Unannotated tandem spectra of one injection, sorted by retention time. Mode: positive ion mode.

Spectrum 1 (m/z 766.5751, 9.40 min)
Peak  ProductMz  I
1  766.580  0.209
2  764.554  0.078
3  708.504  0.193
4  707.503  0.296
5  705.483  0.096
6  625.518  0.088
7  583.504  0.053
8  561.523  0.073
9  406.299  0.058
10  361.263  0.137
11  322.306  0.089
12  321.303  0.340
13  184.051  1.000
14  146.956  0.159

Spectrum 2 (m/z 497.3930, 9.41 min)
Peak  ProductMz  I
1  497.393  1.000
2  495.569  0.008
3  495.246  0.010
4  494.556  0.017
5  344.262  0.006
6  343.252  0.007
7  309.092  0.017
8  268.284  0.007
9  253.028  0.010
10  187.014  0.006
11  184.867  0.011
12  183.057  0.006
13  142.100  0.007

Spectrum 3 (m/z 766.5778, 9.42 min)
Peak  ProductMz  I
1  766.579  0.288
2  764.560  0.077
3  708.505  0.156
4  707.501  0.346
5  705.486  0.088
6  625.520  0.082
7  583.505  0.083
8  562.527  0.049
9  561.523  0.080
10  361.265  0.104
11  322.307  0.070
12  321.304  0.338
13  184.051  1.000
14  146.955  0.169

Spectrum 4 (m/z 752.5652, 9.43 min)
Peak  ProductMz  I
1  749.508  0.204
2  687.487  0.218
3  614.562  0.306
4  613.554  0.869
5  611.537  0.432
6  392.284  0.328
7  361.264  0.896
8  359.247  0.470
9  330.269  0.190
10  307.287  0.193
11  280.250  0.201
12  184.051  1.000
13  159.093  0.198
14  104.076  0.167

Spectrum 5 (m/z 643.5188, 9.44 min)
Peak  ProductMz  I
1  641.436  0.100
2  520.504  0.271
3  519.493  0.341
4  518.490  1.000
5  503.498  0.062
6  502.494  0.244
7  501.483  0.387
8  500.479  0.938
9  334.299  0.051
10  281.254  0.058
11  280.249  0.290
12  264.252  0.177
13  263.239  0.133
14  262.237  0.674

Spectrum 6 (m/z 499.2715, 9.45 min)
Peak  ProductMz  I
1  499.271  1.000
2  497.393  0.241
3  496.534  0.058
4  284.805  0.040
5  262.245  0.034
6  256.248  0.032
7  233.020  0.030
8  203.158  0.034
9  184.053  0.059
10  181.057  0.032
11  173.110  0.035

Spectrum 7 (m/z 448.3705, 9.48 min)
Peak  ProductMz  I
1  448.368  1.000
2  446.380  0.054
3  318.141  0.052
4  275.223  0.061
5  266.092  0.049
6  207.114  0.062
7  184.867  0.082
8  184.050  0.074
9  149.102  0.049
10  145.070  0.052
11  139.049  0.051
12  135.090  0.059
13  95.052  0.069

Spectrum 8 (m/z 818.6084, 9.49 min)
Peak  ProductMz  I
1  818.608  0.585
2  816.604  0.918
3  815.621  0.179
4  799.606  0.132
5  798.597  0.278
6  760.538  0.170
7  759.536  0.579
8  757.510  0.125
9  636.546  0.089
10  635.543  0.180
11  613.557  0.097
12  184.051  1.000
13  146.956  0.275
14  104.075  0.159

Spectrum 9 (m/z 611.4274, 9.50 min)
Peak  ProductMz  I
1  611.429  0.162
2  609.415  0.083
3  356.182  0.276
4  355.178  1.000
5  338.175  0.066
6  297.191  0.047

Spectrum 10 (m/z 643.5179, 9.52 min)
Peak  ProductMz  I
1  641.468  0.069
2  521.507  0.080
3  520.504  0.325
4  519.492  0.400
5  518.490  1.000
6  503.497  0.078
7  502.491  0.305
8  501.484  0.382
9  500.479  0.952
10  280.248  0.324
11  264.253  0.303
12  263.241  0.173
13  262.237  0.721
14  256.247  0.067

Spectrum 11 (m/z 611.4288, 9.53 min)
Peak  ProductMz  I
1  611.432  0.275
2  609.676  0.076
3  609.416  0.249
4  608.669  0.134
5  356.180  0.212
6  355.178  1.000
7  338.174  0.101
8  299.148  0.055
9  297.189  0.149
10  217.099  0.040
11  195.152  0.050
12  189.067  0.043
13  177.142  0.051
14  84.994  0.121

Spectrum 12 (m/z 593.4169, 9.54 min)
Peak  ProductMz  I
1  593.417  1.000
2  591.420  0.036
3  590.438  0.013
4  355.178  0.034
5  341.196  0.067
6  339.182  0.052
7  338.171  0.020
8  337.165  0.116
9  325.205  0.011
10  213.144  0.010
11  163.047  0.012
12  147.092  0.015
13  131.055  0.010
14  107.051  0.010

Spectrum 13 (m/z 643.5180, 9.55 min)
Peak  ProductMz  I
1  641.471  0.096
2  641.425  0.096
3  521.507  0.103
4  520.503  0.356
5  519.492  0.336
6  518.489  1.000
7  503.497  0.112
8  502.494  0.413
9  501.482  0.388
10  500.478  0.979
11  280.249  0.364
12  264.251  0.273
13  263.241  0.160
14  262.237  0.671

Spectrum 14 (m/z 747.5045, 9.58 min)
Peak  ProductMz  I
1  747.506  0.393
2  744.592  0.051
3  497.305  0.073
4  185.054  0.073
5  184.051  1.000

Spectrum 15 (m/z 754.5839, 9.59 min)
Peak  ProductMz  I
1  752.607  0.267
2  751.506  0.134
3  614.560  0.194
4  613.556  0.335
5  612.554  0.209
6  611.543  0.208
7  392.286  0.360
8  363.281  0.155
9  362.265  0.252
10  361.263  0.894
11  257.210  0.141
12  196.050  0.166
13  184.050  1.000
14  95.053  0.125

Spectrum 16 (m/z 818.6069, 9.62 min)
Peak  ProductMz  I
1  818.610  0.760
2  816.604  0.947
3  815.623  0.300
4  799.596  0.121
5  798.597  0.193
6  760.538  0.381
7  759.533  1.000
8  758.520  0.130
9  757.516  0.233
10  635.540  0.264
11  613.555  0.213
12  184.051  0.978
13  146.955  0.318
14  86.062  0.126

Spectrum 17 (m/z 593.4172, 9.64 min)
Peak  ProductMz  I
1  593.418  1.000
2  591.431  0.166
3  591.403  0.167
4  341.197  0.143
5  340.184  0.117
6  339.181  0.543
7  338.175  0.103
8  337.169  0.083
9  325.204  0.081
10  317.193  0.086
11  211.127  0.055
12  184.868  0.060
13  167.047  0.074
14  121.070  0.061

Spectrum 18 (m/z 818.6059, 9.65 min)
Peak  ProductMz  I
1  818.607  0.914
2  816.604  1.000
3  815.627  0.368
4  814.625  0.140
5  799.597  0.154
6  798.592  0.249
7  760.536  0.486
8  759.534  0.939
9  757.519  0.175
10  636.543  0.144
11  635.535  0.358
12  613.554  0.201
13  184.051  0.864
14  146.955  0.308

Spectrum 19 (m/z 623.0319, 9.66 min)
Peak  ProductMz  I
1  623.031  1.000
2  558.015  0.322
3  541.008  0.102
4  540.004  0.949
5  477.985  0.350
6  475.989  0.175
7  457.979  0.051
8  455.982  0.188
9  415.966  0.132
10  413.971  0.118
11  393.961  0.212
12  351.949  0.062
13  331.943  0.102
14  289.930  0.068

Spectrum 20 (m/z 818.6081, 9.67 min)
Peak  ProductMz  I
1  818.607  0.781
2  816.603  0.811
3  815.628  0.329
4  799.604  0.161
5  798.596  0.243
6  761.537  0.162
7  760.538  0.512
8  759.531  1.000
9  757.517  0.144
10  635.544  0.275
11  613.558  0.130
12  184.050  0.747
13  146.955  0.396
14  104.075  0.176

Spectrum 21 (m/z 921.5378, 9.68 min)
Peak  ProductMz  I
1  921.528  0.156
2  919.552  0.067
3  904.525  0.059
4  903.526  0.116
5  645.236  0.123
6  644.231  0.204
7  643.232  0.525
8  642.227  0.116
9  628.222  0.120
10  627.222  0.371
11  626.225  0.580
12  625.221  1.000
13  593.198  0.094
14  305.967  0.114

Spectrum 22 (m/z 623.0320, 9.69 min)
Peak  ProductMz  I
1  623.032  1.000
2  558.016  0.254
3  541.007  0.115
4  540.004  0.833
5  477.985  0.336
6  475.991  0.165
7  457.979  0.051
8  455.983  0.164
9  415.965  0.110
10  413.969  0.125
11  393.963  0.183
12  351.951  0.074
13  331.943  0.112
14  289.929  0.067

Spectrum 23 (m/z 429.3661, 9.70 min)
Peak  ProductMz  I
1  429.367  0.152
2  233.136  0.045
3  219.120  0.058
4  205.101  0.159
5  201.107  0.067
6  191.084  0.209
7  187.090  0.047
8  177.069  0.145
9  175.089  0.048
10  166.070  0.123
11  165.067  1.000
12  163.086  0.193
13  149.069  0.109
14  137.069  0.042

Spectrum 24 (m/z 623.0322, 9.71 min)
Peak  ProductMz  I
1  623.032  1.000
2  558.015  0.280
3  541.006  0.118
4  540.004  0.946
5  477.985  0.392
6  475.989  0.199
7  457.979  0.070
8  455.983  0.182
9  415.965  0.153
10  413.971  0.144
11  393.964  0.202
12  351.951  0.084
13  331.943  0.127
14  289.929  0.068

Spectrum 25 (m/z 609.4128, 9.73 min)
Peak  ProductMz  I
1  609.413  1.000
2  607.434  0.096
3  606.461  0.149
4  592.400  0.087
5  591.398  0.298
6  578.397  0.123
7  577.383  0.221
8  355.180  0.109
9  353.162  0.292
10  338.174  0.114
11  337.166  0.310
12  309.173  0.096
13  255.160  0.072
14  188.023  0.770

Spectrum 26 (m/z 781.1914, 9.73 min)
Peak  ProductMz  I
1  781.188  0.464
2  779.522  0.052
3  778.684  0.058
4  778.628  0.050
5  723.528  0.067
6  640.536  0.075
7  639.543  0.230
8  361.261  0.050
9  358.231  0.096
10  357.058  0.060
11  355.063  0.055
12  279.256  0.061
13  185.054  0.057
14  184.051  1.000

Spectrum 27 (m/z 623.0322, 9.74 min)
Peak  ProductMz  I
1  623.033  1.000
2  558.016  0.297
3  541.009  0.091
4  540.004  0.967
5  477.986  0.322
6  475.989  0.190
7  457.977  0.055
8  455.983  0.200
9  415.966  0.130
10  413.971  0.135
11  393.963  0.217
12  351.950  0.083
13  331.942  0.092
14  289.930  0.058

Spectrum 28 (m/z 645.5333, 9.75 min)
Peak  ProductMz  I
1  643.493  0.132
2  521.508  0.330
3  520.506  1.000
4  519.494  0.370
5  518.489  0.845
6  503.497  0.376
7  502.496  0.912
8  501.485  0.345
9  500.479  0.874
10  280.250  0.561
11  265.257  0.140
12  264.253  0.755
13  263.243  0.117
14  262.237  0.551

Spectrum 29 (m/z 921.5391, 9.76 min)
Peak  ProductMz  I
1  921.529  0.106
2  919.541  0.051
3  905.522  0.055
4  903.527  0.085
5  645.231  0.112
6  644.235  0.175
7  643.233  0.394
8  642.224  0.078
9  628.221  0.111
10  627.217  0.340
11  626.224  0.349
12  625.221  1.000
13  593.199  0.072
14  305.965  0.070

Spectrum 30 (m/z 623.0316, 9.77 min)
Peak  ProductMz  I
1  623.031  1.000
2  558.013  0.294
3  541.007  0.091
4  540.004  0.903
5  477.985  0.383
6  475.988  0.194
7  457.978  0.059
8  455.982  0.186
9  415.967  0.121
10  413.971  0.133
11  393.961  0.203
12  351.949  0.096
13  331.943  0.106
14  289.929  0.062

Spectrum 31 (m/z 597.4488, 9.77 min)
Peak  ProductMz  I
1  597.449  0.999
2  595.432  0.893
3  594.419  0.284
4  497.390  0.255
5  343.211  0.174
6  342.202  0.105
7  341.198  0.433
8  340.186  0.115
9  339.182  0.448
10  326.206  0.236
11  325.204  1.000
12  323.187  0.213
13  243.117  0.114
14  241.140  0.174

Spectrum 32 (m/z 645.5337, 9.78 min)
Peak  ProductMz  I
1  643.444  0.151
2  521.507  0.364
3  520.507  1.000
4  519.496  0.229
5  518.490  0.778
6  503.498  0.390
7  502.495  0.869
8  501.483  0.275
9  500.480  0.738
10  280.249  0.425
11  265.254  0.131
12  264.253  0.779
13  263.242  0.153
14  262.238  0.550

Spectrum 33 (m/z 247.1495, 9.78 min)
Peak  ProductMz  I
1  165.091  0.106
2  148.061  0.434
3  124.057  1.000

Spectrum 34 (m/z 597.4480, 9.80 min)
Peak  ProductMz  I
1  597.445  0.929
2  595.432  1.000
3  594.421  0.330
4  579.435  0.087
5  497.392  0.055
6  343.209  0.076
7  342.197  0.044
8  341.197  0.181
9  339.179  0.096
10  338.172  0.044
11  337.166  0.055
12  325.202  0.252
13  324.190  0.043
14  323.186  0.074

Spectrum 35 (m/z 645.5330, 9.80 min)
Peak  ProductMz  I
1  643.489  0.134
2  643.450  0.133
3  521.508  0.346
4  520.505  1.000
5  519.492  0.276
6  518.490  0.652
7  503.495  0.305
8  502.495  0.947
9  501.484  0.283
10  500.479  0.703
11  280.250  0.319
12  265.253  0.133
13  264.253  0.897
14  262.237  0.451

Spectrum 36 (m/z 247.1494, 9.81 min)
Peak  ProductMz  I
1  165.089  0.296
2  163.071  0.057
3  148.061  0.201
4  135.941  0.053
5  125.057  0.157
6  124.056  1.000
7  107.027  0.173
8  83.026  0.104

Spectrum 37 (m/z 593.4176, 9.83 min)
Peak  ProductMz  I
1  593.417  1.000
2  591.401  0.044
3  590.441  0.010
4  530.398  0.011
5  355.178  0.012
6  341.199  0.032
7  340.188  0.011
8  339.288  0.010
9  339.180  0.037
10  338.171  0.053
11  337.167  0.244
12  325.205  0.020
13  313.259  0.015
14  239.124  0.010

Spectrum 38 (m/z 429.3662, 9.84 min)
Peak  ProductMz  I
1  429.368  0.114
2  233.138  0.045
3  219.119  0.101
4  205.101  0.185
5  191.084  0.172
6  177.067  0.266
7  175.088  0.086
8  167.045  0.103
9  166.069  0.097
10  165.066  1.000
11  163.087  0.160
12  151.049  0.050
13  149.070  0.108
14  137.069  0.048

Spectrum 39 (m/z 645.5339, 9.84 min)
Peak  ProductMz  I
1  643.463  0.150
2  522.511  0.116
3  521.507  0.359
4  520.505  1.000
5  519.491  0.172
6  518.491  0.574
7  503.496  0.328
8  502.494  0.799
9  501.482  0.241
10  500.479  0.460
11  343.213  0.227
12  280.248  0.331
13  264.252  0.624
14  262.237  0.391

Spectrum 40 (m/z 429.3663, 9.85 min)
Peak  ProductMz  I
1  429.365  0.133
2  247.152  0.046
3  219.118  0.073
4  205.101  0.181
5  191.085  0.167
6  177.068  0.197
7  175.087  0.057
8  167.046  0.049
9  166.070  0.118
10  165.066  1.000
11  163.087  0.166
12  149.070  0.112
13  137.069  0.069
14  135.052  0.055

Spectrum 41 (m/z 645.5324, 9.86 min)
Peak  ProductMz  I
1  643.492  0.158
2  521.509  0.424
3  520.504  0.970
4  519.491  0.238
5  518.490  0.594
6  503.498  0.385
7  502.494  1.000
8  501.484  0.233
9  500.480  0.558
10  281.253  0.125
11  280.248  0.429
12  265.255  0.165
13  264.253  0.837
14  262.237  0.444

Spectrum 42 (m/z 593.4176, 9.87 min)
Peak  ProductMz  I
1  593.415  1.000
2  591.400  0.694
3  590.417  0.131
4  577.425  0.157
5  427.311  0.127
6  341.200  0.257
7  339.187  0.233
8  337.170  0.467
9  325.204  0.115
10  310.302  0.133
11  284.802  0.105
12  157.075  0.117
13  147.093  0.100
14  133.073  0.133

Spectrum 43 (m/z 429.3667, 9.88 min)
Peak  ProductMz  I
1  429.366  0.124
2  427.294  0.062
3  219.119  0.101
4  205.100  0.129
5  203.084  0.055
6  191.085  0.180
7  177.068  0.230
8  175.086  0.076
9  166.070  0.168
10  165.066  1.000
11  163.086  0.187
12  149.071  0.116
13  137.068  0.064
14  135.052  0.073

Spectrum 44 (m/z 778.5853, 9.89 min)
Peak  ProductMz  I
1  778.585  1.000
2  776.657  0.029
3  776.608  0.027
4  776.559  0.043
5  775.555  0.035
6  640.531  0.058
7  639.533  0.149
8  383.361  0.024
9  355.314  0.016
10  353.298  0.026
11  185.056  0.019
12  184.051  0.224
13  124.969  0.020
14  123.086  0.020

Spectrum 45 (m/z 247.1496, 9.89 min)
Peak  ProductMz  I
1  165.086  0.072
2  148.061  0.237
3  125.063  0.113
4  124.057  1.000
5  107.029  0.040
6  83.023  0.080

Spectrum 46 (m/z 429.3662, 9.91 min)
Peak  ProductMz  I
1  429.367  0.166
2  427.291  0.133
3  219.118  0.095
4  205.102  0.175
5  201.103  0.076
6  191.083  0.144
7  177.068  0.115
8  175.086  0.062
9  166.070  0.123
10  165.066  1.000
11  163.086  0.098
12  159.091  0.075
13  149.071  0.110
14  135.051  0.068

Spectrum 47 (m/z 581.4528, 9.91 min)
Peak  ProductMz  I
1  581.453  0.840
2  579.436  0.343
3  579.365  0.046
4  578.437  0.045
5  327.214  0.057
6  326.205  0.273
7  325.203  1.000
8  323.187  0.107
9  171.095  0.043
10  161.107  0.073
11  133.074  0.045
12  119.054  0.041
13  95.053  0.040

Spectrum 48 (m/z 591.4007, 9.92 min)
Peak  ProductMz  I
1  591.400  1.000
2  589.544  0.023
3  589.434  0.051
4  589.392  0.030
5  588.549  0.093
6  588.467  0.037
7  529.381  0.020
8  353.163  0.027
9  339.180  0.036
10  338.169  0.032
11  337.167  0.088
12  335.155  0.021
13  159.093  0.017
14  109.034  0.023

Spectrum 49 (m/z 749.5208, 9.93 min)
Peak  ProductMz  I
1  749.521  1.000
2  747.588  0.022
3  747.538  0.015
4  746.592  0.027
5  499.308  0.015
6  498.309  0.040
7  497.305  0.174
8  494.278  0.018
9  493.274  0.056
10  383.356  0.022
11  361.264  0.020
12  313.261  0.025
13  185.053  0.025
14  184.051  0.125

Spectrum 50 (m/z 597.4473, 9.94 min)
Peak  ProductMz  I
1  597.447  1.000
2  595.434  0.646
3  594.579  0.027
4  594.421  0.027
5  579.439  0.043
6  483.378  0.033
7  341.197  0.131
8  340.181  0.036
9  339.183  0.107
10  325.203  0.042

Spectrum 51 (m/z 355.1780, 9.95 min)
Peak  ProductMz  I
1  355.178  1.000
2  230.117  0.059

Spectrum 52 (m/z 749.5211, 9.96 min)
Peak  ProductMz  I
1  749.521  1.000
2  746.571  0.007
3  498.309  0.051
4  497.304  0.164
5  495.282  0.007
6  494.275  0.021
7  493.274  0.071
8  383.358  0.007
9  361.264  0.008
10  313.261  0.021
11  239.220  0.010
12  185.054  0.009
13  184.051  0.045

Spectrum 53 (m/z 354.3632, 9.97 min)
Peak  ProductMz  I
1  354.363  1.000
2  352.345  0.055

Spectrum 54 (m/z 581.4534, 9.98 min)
Peak  ProductMz  I
1  581.453  1.000
2  579.440  0.391
3  579.341  0.034
4  578.674  0.034
5  578.428  0.035
6  351.234  0.037
7  329.191  0.033
8  327.326  0.032
9  327.215  0.076
10  326.207  0.236
11  325.201  0.610
12  324.187  0.059
13  323.187  0.107
14  203.084  0.077

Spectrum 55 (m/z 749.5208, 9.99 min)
Peak  ProductMz  I
1  749.519  1.000
2  747.579  0.083
3  747.507  0.062
4  746.588  0.130
5  497.306  0.144
6  493.272  0.084
7  392.281  0.043
8  383.362  0.098
9  377.225  0.045
10  361.264  0.159
11  186.058  0.046
12  185.053  0.097
13  184.051  0.458
14  104.075  0.046

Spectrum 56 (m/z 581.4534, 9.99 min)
Peak  ProductMz  I
1  581.453  1.000
2  579.436  0.244
3  578.426  0.015
4  328.220  0.023
5  327.216  0.033
6  326.202  0.045
7  325.202  0.242
8  324.195  0.027
9  323.186  0.077
10  282.266  0.029
11  281.282  0.026
12  157.073  0.019
13  145.075  0.016
14  107.053  0.027

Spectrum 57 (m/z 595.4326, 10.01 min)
Peak  ProductMz  I
1  595.432  1.000
2  593.442  0.014
3  593.423  0.016
4  592.678  0.009
5  578.430  0.011
6  577.421  0.022
7  341.199  0.015
8  340.186  0.016
9  339.182  0.057
10  337.168  0.017
11  335.244  0.006
12  321.171  0.012
13  283.154  0.008
14  161.070  0.010

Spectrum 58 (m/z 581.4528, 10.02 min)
Peak  ProductMz  I
1  581.453  1.000
2  579.437  0.094
3  578.415  0.011
4  560.504  0.011
5  327.216  0.026
6  326.205  0.051
7  325.200  0.205
8  324.188  0.014
9  323.187  0.068
10  296.312  0.010
11  235.186  0.009
12  161.106  0.013
13  133.073  0.015
14  119.053  0.009

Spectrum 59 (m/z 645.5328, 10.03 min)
Peak  ProductMz  I
1  643.490  0.173
2  642.474  0.158
3  521.510  0.454
4  520.506  1.000
5  519.493  0.143
6  518.489  0.399
7  503.498  0.399
8  502.495  0.845
9  501.480  0.138
10  500.477  0.362
11  280.248  0.269
12  265.255  0.187
13  264.254  0.818
14  262.237  0.242

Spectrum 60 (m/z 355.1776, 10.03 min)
Peak  ProductMz  I
1  355.177  1.000
2  353.350  0.046
3  353.164  0.049
4  187.013  0.060
5  145.074  0.061
6  135.089  0.048
7  119.057  0.066

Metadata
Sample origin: Sarcophyton glaucum
Instrument: maXis
Preparation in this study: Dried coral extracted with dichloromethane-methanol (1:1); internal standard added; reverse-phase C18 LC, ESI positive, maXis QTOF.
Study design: Soft coral Sarcophyton colonies were collected at many reef sites and extracted for untargeted LC-MS/MS metabolomics. The design allows comparison of chemistry between two species and between genetic clades of S. glaucum.
Sample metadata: method: C18 reverse phase, ESI positive, maXis; genotype: clade D; latitude and longitude as deposited: 7.70 N, 134.56 E; extract: dichloromethane-methanol (1:1); material: soft coral tissue, dried
Study: Sarcophyton coral samples from Palau
